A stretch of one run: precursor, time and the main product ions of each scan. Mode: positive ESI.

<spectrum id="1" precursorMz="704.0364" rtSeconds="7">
<mz>269.022 366.117 452.902 468.338 491.849 525.883 530.018 530.509 582.024 589.166 600.507 611.175 618.377 622.011 643.461 644.014 644.112 645.008 675.987</mz>
<intensity>5 6 5 5 6 9 7 8 5 4 6 8 6 9 4 100 4 20 4</intensity>
</spectrum>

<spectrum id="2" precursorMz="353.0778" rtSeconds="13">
<mz>110.968 111.043 121.073 126.055 165.046 170.996 175.055 203.056 225.740 233.085 262.055 263.058 273.078 274.032 280.025 281.069 283.040 290.085 305.075 333.964 345.099 353.076</mz>
<intensity>9 10 12 11 10 10 10 32 9 13 19 13 29 9 13 18 16 13 12 10 13 100</intensity>
</spectrum>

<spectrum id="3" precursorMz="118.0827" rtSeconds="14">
<mz>100.070 101.056 118.083</mz>
<intensity>9 52 100</intensity>
</spectrum>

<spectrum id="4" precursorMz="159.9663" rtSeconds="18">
<mz>97.064 101.056 106.940 106.987 112.007 124.985 141.012 141.956 146.088</mz>
<intensity>34 22 28 21 21 27 34 100 27</intensity>
</spectrum>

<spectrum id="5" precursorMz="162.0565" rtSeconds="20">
<mz>75.024 81.033 88.037 105.030 116.051 120.005 121.994 126.051 144.065 145.034 162.055</mz>
<intensity>6 8 15 5 20 13 5 6 6 4 100</intensity>
</spectrum>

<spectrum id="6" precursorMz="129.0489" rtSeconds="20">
<mz>84.041 111.039 119.015 123.961 126.966 129.048</mz>
<intensity>17 4 4 4 4 100</intensity>
</spectrum>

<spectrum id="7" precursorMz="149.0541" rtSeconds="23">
<mz>84.040 102.020 102.041 105.027 121.002 131.996 144.998 149.058</mz>
<intensity>12 5 4 13 5 4 5 100</intensity>
</spectrum>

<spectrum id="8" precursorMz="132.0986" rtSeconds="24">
<mz>86.068 86.092 90.050 108.984 122.020 132.097</mz>
<intensity>7 100 9 7 14 28</intensity>
</spectrum>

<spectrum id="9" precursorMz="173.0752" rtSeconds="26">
<mz>104.009 107.948 127.044 127.070 131.920 132.000 145.034 149.059 150.012 150.092 153.954 154.969 171.061 173.073</mz>
<intensity>6 4 6 4 4 17 6 7 12 9 5 5 6 100</intensity>
</spectrum>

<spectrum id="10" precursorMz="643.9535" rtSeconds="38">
<mz>255.999 315.117 403.029 404.855 412.847 455.992 459.868 488.651 506.775 506.891 508.888 541.413 549.356 553.028 562.000 567.818 568.388 569.131 596.087 616.985 641.009</mz>
<intensity>33 30 36 26 38 35 32 41 32 36 30 38 36 47 30 24 32 42 42 36 100</intensity>
</spectrum>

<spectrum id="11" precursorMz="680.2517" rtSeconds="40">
<mz>267.056 286.929 337.105 365.137 366.139 475.390 507.854 517.912 541.081 542.740 545.120 561.658 583.704 588.756 622.018 626.995</mz>
<intensity>10 8 59 100 16 7 8 12 6 6 6 7 5 6 9 6</intensity>
</spectrum>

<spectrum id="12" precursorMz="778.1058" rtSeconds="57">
<mz>157.080 158.086 337.101 338.105 361.899 404.032 458.892 485.037 493.400 501.431 590.764 622.022 641.790 647.382 654.023 682.978 688.000 728.005 737.460</mz>
<intensity>100 6 6 9 6 6 7 6 6 7 7 13 7 7 7 5 8 10 5</intensity>
</spectrum>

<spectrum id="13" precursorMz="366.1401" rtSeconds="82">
<mz>135.017 192.979 223.866 241.016 243.966 282.924 288.000 296.197 297.832 308.259 321.209 329.029 336.900 337.105 338.206 356.406 364.215 366.137</mz>
<intensity>10 8 8 7 8 10 7 17 8 7 8 10 8 14 12 6 6 100</intensity>
</spectrum>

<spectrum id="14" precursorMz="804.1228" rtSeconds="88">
<mz>183.099 184.099 261.109 545.959 570.869 593.114 622.032 630.847 636.646 637.457 644.003 644.326 645.034 672.658 673.884 689.873 707.997 716.439 778.831</mz>
<intensity>100 60 11 6 9 5 6 8 6 8 15 6 6 6 8 5 7 8 6</intensity>
</spectrum>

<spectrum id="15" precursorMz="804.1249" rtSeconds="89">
<mz>175.031 183.099 184.104 185.099 337.107 442.442 460.769 498.904 542.994 576.912 601.120 610.272 644.019 645.045 660.763 684.451 684.611 694.339</mz>
<intensity>4 100 11 9 4 5 4 5 5 3 3 4 21 5 4 7 5 5</intensity>
</spectrum>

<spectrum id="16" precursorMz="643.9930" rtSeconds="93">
<mz>245.934 304.032 372.108 379.028 417.045 419.802 451.022 458.476 460.978 469.038 491.041 534.731 554.880 574.430 584.185 587.737 641.005</mz>
<intensity>72 44 50 48 37 59 41 46 37 33 33 37 37 43 31 35 100</intensity>
</spectrum>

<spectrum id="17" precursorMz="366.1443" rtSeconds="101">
<mz>128.950 130.995 149.053 244.089 246.730 250.913 259.022 261.013 263.068 276.118 288.935 299.371 301.015 317.875 326.966 348.833 366.141</mz>
<intensity>19 14 23 13 17 17 16 20 23 12 20 21 20 12 18 12 100</intensity>
</spectrum>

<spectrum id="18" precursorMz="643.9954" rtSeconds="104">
<mz>226.834 337.099 358.117 386.937 445.074 500.940 506.819 547.958 548.267 556.509 563.715 576.852 578.981 581.321 582.930 596.305 602.952 640.995 641.192 641.507</mz>
<intensity>23 31 28 40 36 25 28 35 23 23 35 27 21 28 23 40 21 100 23 27</intensity>
</spectrum>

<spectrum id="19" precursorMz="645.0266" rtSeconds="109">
<mz>173.089 176.073 261.111 337.109 363.097 384.836 387.931 417.011 423.052 496.350 501.015 538.056 565.894 571.900</mz>
<intensity>38 29 26 100 25 29 25 43 32 42 54 25 31 28</intensity>
</spectrum>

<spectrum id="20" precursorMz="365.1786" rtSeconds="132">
<mz>175.015 195.127 235.062 246.016 256.132 257.004 283.150 302.120 309.671 319.150 324.905 328.109 330.178 335.086 339.418 341.099 343.902 344.086 346.131 347.166 351.996 365.177</mz>
<intensity>8 7 5 5 6 7 7 6 6 4 4 6 5 6 7 6 5 4 7 15 4 100</intensity>
</spectrum>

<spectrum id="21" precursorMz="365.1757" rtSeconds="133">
<mz>99.040 115.049 120.078 145.064 147.111 167.067 189.042 189.060 211.050 226.079 318.955 323.989 325.939 327.140 337.205 339.222 340.804 347.166 365.177</mz>
<intensity>10 6 6 10 9 6 6 7 9 7 7 7 6 5 5 8 5 16 100</intensity>
</spectrum>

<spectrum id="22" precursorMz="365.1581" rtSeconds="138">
<mz>101.068 117.050 135.050 160.040 176.918 204.133 218.109 262.995 271.091 305.179 322.100 332.110 342.151 347.182 349.950 363.171</mz>
<intensity>23 28 20 24 20 35 18 17 31 17 17 21 17 19 26 100</intensity>
</spectrum>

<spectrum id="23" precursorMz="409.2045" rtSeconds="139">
<mz>153.024 181.052 199.046 217.117 242.970 267.117 277.208 281.115 305.186 321.222 358.156 365.976 372.029 386.178 386.989 391.188 392.198 405.159 407.193</mz>
<intensity>43 73 32 38 29 34 29 36 54 41 32 57 29 54 52 100 32 39 36</intensity>
</spectrum>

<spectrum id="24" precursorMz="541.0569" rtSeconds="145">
<mz>156.011 177.088 177.972 181.053 201.115 267.155 271.030 272.030 273.022 318.855 411.032 427.965 440.438 457.249 465.493 470.906 482.779</mz>
<intensity>25 2 4 6 2 3 100 19 9 3 2 2 3 2 3 2 2</intensity>
</spectrum>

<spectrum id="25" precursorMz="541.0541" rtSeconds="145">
<mz>118.083 139.039 156.010 159.010 253.977 269.136 270.984 271.030 271.113 272.030 273.025 283.151 359.111 381.259 403.382 405.190 449.221 453.957 469.048 471.177 503.069 505.048</mz>
<intensity>4 4 20 5 4 6 4 100 4 18 11 5 5 5 4 5 4 4 4 4 5 5</intensity>
</spectrum>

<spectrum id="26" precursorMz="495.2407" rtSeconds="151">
<mz>103.049 105.029 150.068 150.967 181.059 188.037 214.084 249.067 263.115 276.201 313.088 349.176 351.196 383.991 399.078 399.169 404.026 408.181 417.169 453.773 459.247 495.241</mz>
<intensity>8 9 9 8 7 9 8 11 7 7 10 7 8 8 7 7 8 10 7 14 7 100</intensity>
</spectrum>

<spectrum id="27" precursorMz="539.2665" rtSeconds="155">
<mz>137.055 197.048 198.133 228.163 292.047 297.125 303.106 304.874 337.106 338.108 339.151 375.082 416.220 430.299 434.185 453.047 453.109 464.852 482.233 509.986 534.979 539.268</mz>
<intensity>7 7 9 6 13 9 7 7 25 10 8 7 7 7 9 9 7 7 7 8 9 100</intensity>
</spectrum>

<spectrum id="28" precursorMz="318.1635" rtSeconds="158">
<mz>149.061 150.056 152.109 164.067 175.966 177.053 185.054 195.109 196.042 200.080 211.133 241.069 269.050 270.089 271.041 271.186 289.894 292.989 294.156 300.014 316.157 318.165</mz>
<intensity>10 9 7 5 5 4 4 4 7 5 5 6 8 7 4 4 4 5 7 7 11 100</intensity>
</spectrum>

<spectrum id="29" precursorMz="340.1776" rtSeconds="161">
<mz>89.056 105.030 144.068 159.109 163.071 188.108 212.134 219.095 220.891 223.042 233.090 253.011 256.105 262.915 297.093 321.172 329.687 332.145 337.104 338.108 338.175 340.178</mz>
<intensity>2 3 2 4 4 3 2 3 3 3 2 3 3 3 3 2 3 3 6 40 3 100</intensity>
</spectrum>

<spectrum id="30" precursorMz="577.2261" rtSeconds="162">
<mz>168.095 233.077 261.110 263.166 267.157 277.089 321.133 330.153 337.102 337.154 338.101 339.122 387.747 415.661 416.060 443.165 443.663 450.079 492.188 523.441 561.202 577.230</mz>
<intensity>6 7 15 9 49 8 6 7 12 6 18 8 7 6 7 6 6 7 8 7 7 100</intensity>
</spectrum>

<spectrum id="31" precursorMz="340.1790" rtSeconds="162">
<mz>105.028 133.064 163.052 163.070 173.078 182.050 215.022 233.100 241.061 256.023 263.036 265.144 287.160 315.155 319.093 323.107 337.097 338.057 338.108 338.173 338.220 340.177</mz>
<intensity>5 5 4 4 5 5 6 7 6 6 6 8 5 7 7 5 6 9 100 8 5 39</intensity>
</spectrum>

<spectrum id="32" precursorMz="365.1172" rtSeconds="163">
<mz>123.111 152.083 157.090 178.065 179.120 182.056 196.997 201.088 254.130 259.863 297.046 299.109 303.006 307.091 313.355 316.147 341.055 341.085 347.108 347.161 362.694 363.192</mz>
<intensity>15 13 17 11 12 12 13 11 24 20 15 13 13 13 12 16 23 11 12 11 74 100</intensity>
</spectrum>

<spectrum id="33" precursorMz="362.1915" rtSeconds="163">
<mz>109.063 113.099 134.079 155.990 164.079 166.086 192.062 198.952 233.119 243.090 275.072 299.103 306.048 318.093 319.073 319.878 327.071 332.695 338.002 359.690 360.185 362.191</mz>
<intensity>1 1 2 2 2 1 1 1 1 1 1 2 3 1 1 1 2 1 1 4 3 100</intensity>
</spectrum>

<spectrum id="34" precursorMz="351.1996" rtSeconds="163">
<mz>87.041 89.054 133.082 144.075 166.085 172.072 177.110 179.111 180.103 203.054 210.099 215.012 221.142 236.104 239.151 246.005 304.168 310.088 327.085 329.188 331.023 349.123</mz>
<intensity>29 87 100 91 48 21 36 38 33 23 21 25 22 22 24 33 27 27 27 27 24 33</intensity>
</spectrum>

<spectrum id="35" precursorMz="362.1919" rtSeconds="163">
<mz>83.084 149.057 155.107 163.013 187.107 188.101 240.084 244.992 250.091 261.189 267.151 290.925 291.156 301.036 310.091 316.122 319.046 327.074 359.678 360.187 360.313 362.193</mz>
<intensity>3 3 4 2 2 3 3 3 6 4 4 4 4 3 4 3 3 3 8 3 2 100</intensity>
</spectrum>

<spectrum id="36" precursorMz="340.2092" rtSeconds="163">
<mz>80.051 83.044 89.056 90.058 102.062 112.069 124.077 133.059 133.078 140.997 155.096 163.076 181.047 183.100 199.133 224.975 232.976 234.991 259.047 282.139 295.184 338.108</mz>
<intensity>9 9 13 7 7 7 8 8 18 6 9 23 7 7 8 7 9 7 9 7 6 100</intensity>
</spectrum>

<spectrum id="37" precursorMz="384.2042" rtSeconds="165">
<mz>89.055 105.066 122.063 133.082 144.069 160.066 167.037 181.044 188.107 225.114 232.128 254.212 283.178 297.162 346.914 362.192 365.020 377.010 380.862 381.703 382.203 384.204</mz>
<intensity>2 1 1 2 1 1 1 1 2 1 1 1 1 1 1 1 1 1 1 4 2 100</intensity>
</spectrum>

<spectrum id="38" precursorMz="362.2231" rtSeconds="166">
<mz>89.055 95.057 102.061 121.067 133.082 155.077 163.076 167.064 177.109 195.013 195.114 225.063 243.146 250.083 256.075 265.170 272.108 279.130 313.127 338.993 340.016 360.157</mz>
<intensity>100 17 20 12 79 20 44 13 77 16 17 13 13 13 13 18 15 20 18 22 13 18</intensity>
</spectrum>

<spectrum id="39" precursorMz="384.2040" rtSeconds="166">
<mz>87.039 133.084 149.058 163.087 177.111 180.101 187.096 191.116 210.124 226.016 227.997 281.025 291.979 309.072 329.125 331.110 340.160 360.035 370.031 381.702 382.188 384.201</mz>
<intensity>4 12 4 4 4 4 4 4 4 3 4 4 4 4 4 4 5 4 5 4 6 100</intensity>
</spectrum>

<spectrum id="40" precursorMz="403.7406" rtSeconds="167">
<mz>89.056 91.065 144.073 166.080 168.108 210.109 212.093 262.123 265.014 321.675 331.052 341.060 358.770 381.201 383.170 384.163 384.738 391.201 395.239 395.730 401.177 403.743</mz>
<intensity>95 42 91 72 49 91 61 79 43 40 55 48 40 51 57 40 49 51 75 100 40 78</intensity>
</spectrum>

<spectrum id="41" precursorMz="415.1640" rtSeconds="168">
<mz>117.085 134.085 144.075 165.081 177.106 183.108 209.044 227.060 228.096 240.020 245.069 246.072 263.081 264.082 269.032 282.990 322.994 355.154 382.113 391.684 413.207 415.165</mz>
<intensity>4 4 7 4 6 5 6 28 5 4 61 6 33 5 4 8 4 5 5 5 16 100</intensity>
</spectrum>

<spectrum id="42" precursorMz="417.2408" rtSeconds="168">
<mz>89.054 133.084 144.074 166.089 167.089 177.108 188.101 209.074 210.113 221.133 232.130 233.079 243.144 245.069 254.143 263.080 265.166 281.089 283.197 305.119 415.164 417.247</mz>
<intensity>100 47 74 82 14 33 66 11 24 20 23 11 28 25 21 29 22 12 11 15 62 19</intensity>
</spectrum>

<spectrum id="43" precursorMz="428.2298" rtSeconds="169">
<mz>89.057 117.078 122.063 131.074 144.074 177.115 181.044 233.060 240.111 262.043 293.132 293.162 304.114 329.213 331.157 334.094 336.087 417.241 425.730 426.223 426.726 428.231</mz>
<intensity>2 1 1 1 2 2 1 1 1 1 1 1 1 2 1 2 1 3 5 4 1 100</intensity>
</spectrum>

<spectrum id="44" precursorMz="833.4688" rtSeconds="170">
<mz>149.093 167.043 291.188 362.844 388.069 448.266 452.954 622.330 623.643 676.867 690.707 698.052 710.273 729.740 759.142 759.446 791.884 792.541 815.290 822.337 830.055 833.471</mz>
<intensity>10 9 13 9 10 10 9 13 11 10 9 9 12 9 12 13 10 12 9 11 10 100</intensity>
</spectrum>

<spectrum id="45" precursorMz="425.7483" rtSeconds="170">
<mz>89.059 102.056 126.090 133.087 155.095 166.088 177.114 233.081 250.952 251.083 283.145 293.132 301.095 312.079 313.118 316.089 327.163 328.101 349.404 417.243 417.753 423.206</mz>
<intensity>90 36 42 83 53 36 100 41 31 29 32 40 33 36 40 42 33 45 37 33 41 88</intensity>
</spectrum>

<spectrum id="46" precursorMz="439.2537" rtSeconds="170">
<mz>75.038 89.055 107.052 133.083 144.074 166.089 177.110 178.119 188.105 199.126 210.116 221.140 232.129 254.155 265.164 353.201 376.201 395.223 395.737 437.097 437.206 437.243</mz>
<intensity>7 51 7 50 100 29 38 8 43 10 30 9 12 7 6 6 7 7 6 6 8 7</intensity>
</spectrum>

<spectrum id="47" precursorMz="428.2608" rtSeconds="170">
<mz>89.057 102.064 124.078 133.083 134.085 137.051 146.086 155.096 164.099 177.111 188.100 199.122 249.043 251.923 296.010 316.995 331.128 353.203 369.706 375.944 388.215 406.250</mz>
<intensity>39 17 29 100 9 8 20 25 7 17 7 17 8 8 9 9 6 7 6 6 6 10</intensity>
</spectrum>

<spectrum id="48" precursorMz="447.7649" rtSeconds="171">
<mz>89.056 133.084 144.076 165.051 166.090 177.111 181.048 188.102 199.122 210.131 220.042 232.129 265.163 276.151 285.171 375.156 375.873 384.949 389.894 391.045 418.077 439.247</mz>
<intensity>100 76 25 21 45 41 22 23 22 26 31 22 21 21 26 22 24 21 21 29 30 33</intensity>
</spectrum>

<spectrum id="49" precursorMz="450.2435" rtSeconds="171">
<mz>89.055 133.082 155.099 166.088 177.110 179.025 188.100 221.134 233.133 274.093 276.151 279.047 376.168 389.044 391.049 404.094 426.210 439.252 447.239 447.731 448.238 450.243</mz>
<intensity>6 13 2 6 7 2 2 5 2 2 2 2 2 3 2 2 2 3 5 5 3 100</intensity>
</spectrum>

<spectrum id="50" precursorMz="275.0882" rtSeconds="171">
<mz>98.969 105.024 145.015 182.986 197.001 197.096 222.128 250.104 253.157 254.072 256.258 257.163 267.094 270.974 275.088</mz>
<intensity>7 5 5 6 6 7 7 5 7 9 7 9 8 7 100</intensity>
</spectrum>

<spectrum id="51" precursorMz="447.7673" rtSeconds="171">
<mz>89.054 103.032 124.077 133.082 144.074 146.090 151.059 155.093 164.101 168.104 177.110 190.116 198.016 199.125 232.012 267.086 283.172 341.105 378.025 395.657 439.258 445.151</mz>
<intensity>65 15 36 100 22 19 12 29 8 10 74 9 8 17 9 11 8 11 11 9 14 12</intensity>
</spectrum>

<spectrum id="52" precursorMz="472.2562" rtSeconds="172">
<mz>89.057 131.068 133.083 166.081 177.108 194.095 199.084 210.112 212.052 231.098 232.127 254.136 261.119 390.749 423.052 461.279 461.764 469.248 469.747 469.945 470.254 472.257</mz>
<intensity>4 1 4 1 3 1 1 2 1 1 2 2 1 1 1 3 1 6 6 1 1 100</intensity>
</spectrum>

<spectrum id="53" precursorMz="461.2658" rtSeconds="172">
<mz>87.039 89.055 133.082 135.094 144.078 146.098 166.088 177.102 188.103 210.116 221.132 232.127 239.144 254.144 283.174 329.079 355.981 372.795 403.273 405.073 444.195 461.269</mz>
<intensity>10 91 100 9 20 18 63 16 18 25 15 23 11 23 10 9 9 9 11 9 9 23</intensity>
</spectrum>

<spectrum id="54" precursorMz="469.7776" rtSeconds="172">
<mz>89.051 122.060 133.097 144.073 164.887 166.091 177.115 183.088 188.093 196.086 232.111 232.133 233.079 254.142 261.033 280.948 298.678 350.891 447.241 461.269 461.750 467.163</mz>
<intensity>34 33 48 75 35 55 35 29 29 30 30 30 30 55 47 38 31 28 29 100 28 42</intensity>
</spectrum>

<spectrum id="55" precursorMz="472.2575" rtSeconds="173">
<mz>89.055 102.061 133.083 146.092 155.100 177.111 199.122 232.128 243.150 254.145 260.065 265.139 266.166 346.096 403.487 426.014 461.266 461.771 462.273 469.244 469.751 472.257</mz>
<intensity>24 3 32 3 5 16 15 3 9 3 3 3 3 4 3 3 7 4 3 7 7 100</intensity>
</spectrum>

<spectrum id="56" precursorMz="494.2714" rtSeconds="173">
<mz>89.055 133.082 151.035 166.087 177.111 188.104 210.117 232.124 254.144 334.713 344.419 417.740 451.036 470.252 472.769 483.286 483.774 490.514 491.262 491.769 492.266 494.269</mz>
<intensity>2 3 2 2 3 2 2 2 1 1 1 1 1 1 1 1 2 1 5 9 2 100</intensity>
</spectrum>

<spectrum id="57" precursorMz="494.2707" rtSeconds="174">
<mz>89.054 133.081 134.084 166.088 169.044 177.106 188.103 210.114 221.107 232.131 239.137 254.142 334.115 337.100 387.104 467.670 483.286 483.788 491.262 491.768 492.265 494.270</mz>
<intensity>2 1 2 5 1 1 2 5 1 1 1 2 1 2 2 2 4 4 8 9 3 100</intensity>
</spectrum>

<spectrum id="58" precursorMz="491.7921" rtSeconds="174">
<mz>102.063 133.080 166.087 172.071 177.109 188.098 221.137 251.047 253.095 327.229 348.039 364.702 386.120 390.034 391.212 394.990 428.252 439.410 476.130 483.771 484.776 490.239</mz>
<intensity>31 52 53 32 100 81 40 28 29 28 31 40 37 28 34 28 29 35 29 90 32 34</intensity>
</spectrum>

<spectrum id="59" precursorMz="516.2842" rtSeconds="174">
<mz>89.054 133.081 144.072 166.086 177.111 188.101 210.116 232.128 236.129 261.135 276.153 284.039 321.134 397.089 430.249 505.295 505.778 508.575 513.269 513.783 514.278 516.283</mz>
<intensity>1 1 2 3 2 2 1 3 1 1 2 1 1 1 1 4 1 1 7 8 4 100</intensity>
</spectrum>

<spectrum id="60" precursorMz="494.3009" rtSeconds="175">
<mz>89.055 102.062 124.076 133.084 142.089 146.095 155.096 160.988 175.094 177.111 188.101 199.125 221.142 249.044 267.055 281.137 285.016 285.062 303.027 303.116 459.132 491.764</mz>
<intensity>46 18 21 44 14 12 42 10 14 49 15 27 12 13 41 10 17 37 100 12 32 12</intensity>
</spectrum>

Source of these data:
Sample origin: Homo sapiens
Instrument: maXis
Study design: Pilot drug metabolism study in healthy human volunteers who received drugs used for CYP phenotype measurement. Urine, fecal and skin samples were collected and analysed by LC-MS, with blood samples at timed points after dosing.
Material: feces
Clinical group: healthy
Study: DrugMetabolism
Keywords: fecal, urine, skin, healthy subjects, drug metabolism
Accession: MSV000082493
